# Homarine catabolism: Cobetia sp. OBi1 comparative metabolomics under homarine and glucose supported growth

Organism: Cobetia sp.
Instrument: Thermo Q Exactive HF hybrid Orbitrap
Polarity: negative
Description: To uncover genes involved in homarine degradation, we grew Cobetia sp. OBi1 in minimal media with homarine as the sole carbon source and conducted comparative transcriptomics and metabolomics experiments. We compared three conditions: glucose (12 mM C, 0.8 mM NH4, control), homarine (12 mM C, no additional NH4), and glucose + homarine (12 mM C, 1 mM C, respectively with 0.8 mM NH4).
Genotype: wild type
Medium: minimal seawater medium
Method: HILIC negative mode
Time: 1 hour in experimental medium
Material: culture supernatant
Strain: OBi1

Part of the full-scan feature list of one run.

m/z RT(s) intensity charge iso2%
174.078 1032 1.0e5 - -
147.031 1032 8.5e4 - -
107.037 1032 8.5e4 - -
61.017 1032 8.3e4 - -
61.036 1032 8.3e4 - -
177.041 1032 8.1e4 - -
158.035 1032 8.1e4 - -
241.085 1032 7.8e4 - -
115.029 1032 7.7e4 - -
188.094 1032 7.4e4 - -
147.056 1032 7.2e4 - -
217.073 1032 7.2e4 - -
242.105 1032 7.1e4 - -
207.089 1032 7.0e4 - -
132.020 1032 6.5e4 - -
329.925 1032 6.5e4 - -
182.057 1032 5.4e4 - -
211.074 1033 7.3e4 - -
117.928 1033 5.8e4 - -
176.058 1033 5.5e4 - -
270.993 1034 9.8e4 - -
168.961 1034 5.9e4 - -
159.011 1034 5.7e4 - -
89.023 1035 1.4e5 - -
176.083 1035 9.4e4 - -
230.105 1035 9.0e4 - -
115.003 1035 7.9e4 - -
186.933 1035 8.9e4 - -
225.004 1038 1.0e5 - -
61.027 1038 8.4e4 - -
227.566 1038 8.3e4 - -
212.018 1039 5.9e4 - -
117.020 1039 5.7e4 - -
224.039 1039 5.7e4 - -
113.024 1041 6.1e4 - -
102.019 1041 6.1e4 - -
143.071 1042 5.9e4 - -
115.039 1043 1.6e5 - -
332.898 1043 6.9e4 - -
298.915 1043 6.2e4 - -
280.906 1045 5.4e4 - -
66.009 1046 3.7e5 - -
99.019 1046 2.8e5 - -
65.997 1046 2.5e5 - -
180.078 1046 6.1e4 - -
147.031 1047 6.1e4 - -
80.011 1048 1.4e5 - -
249.970 1048 6.7e4 - -
103.039 1049 5.9e4 - -
88.039 1050 5.2e4 - -
248.080 1052 5.4e4 - -
232.084 1052 5.4e4 - -
157.011 1053 1.3e5 - -
246.930 1053 6.4e4 - -
93.019 1054 1.1e5 - -
146.024 1054 6.4e4 - -
158.036 1054 5.6e4 - -
298.914 1054 5.2e4 - -
61.009 1056 9.9e4 - -
68.024 1056 8.0e4 - -
290.903 1056 6.3e4 - -
141.030 1056 6.3e4 - -
182.490 1056 6.0e4 - -
115.050 1056 5.7e4 - -
115.076 1057 2.2e5 - -
406.903 1057 1.7e5 - -
61.017 1057 1.2e5 - -
82.960 1057 9.0e4 - -
227.563 1057 8.7e4 - -
117.928 1057 6.3e4 - -
101.023 1058 2.0e5 - -
185.011 1058 7.0e4 - -
148.961 1059 8.0e4 - -
99.008 1059 7.8e4 - -
212.018 1059 6.9e4 - -
113.023 1059 6.0e4 - -
94.994 1059 5.5e4 - -
123.056 1060 4.3e5 - -
214.082 1060 3.3e5 - -
90.009 1060 2.9e5 - -
187.062 1060 2.1e5 - -
198.079 1060 1.7e5 - -
164.082 1060 9.3e4 - -
168.041 1060 5.2e4 - -
193.073 1061 1.2e5 - -
183.067 1061 1.1e5 - -
102.019 1061 7.2e4 - -
207.089 1061 7.0e4 - -
155.046 1061 6.5e4 - -
225.004 1062 9.7e4 - -
205.987 1062 7.9e4 - -
244.977 1063 1.0e5 - -
88.003 1064 1.5e5 - -
71.013 1064 8.0e4 - -
146.024 1064 6.1e4 - -
94.004 1065 7.3e4 - -
90.009 1066 3.6e5 - -
214.080 1066 2.8e5 - -
160.051 1066 2.5e5 - -
116.025 1066 2.3e5 - -
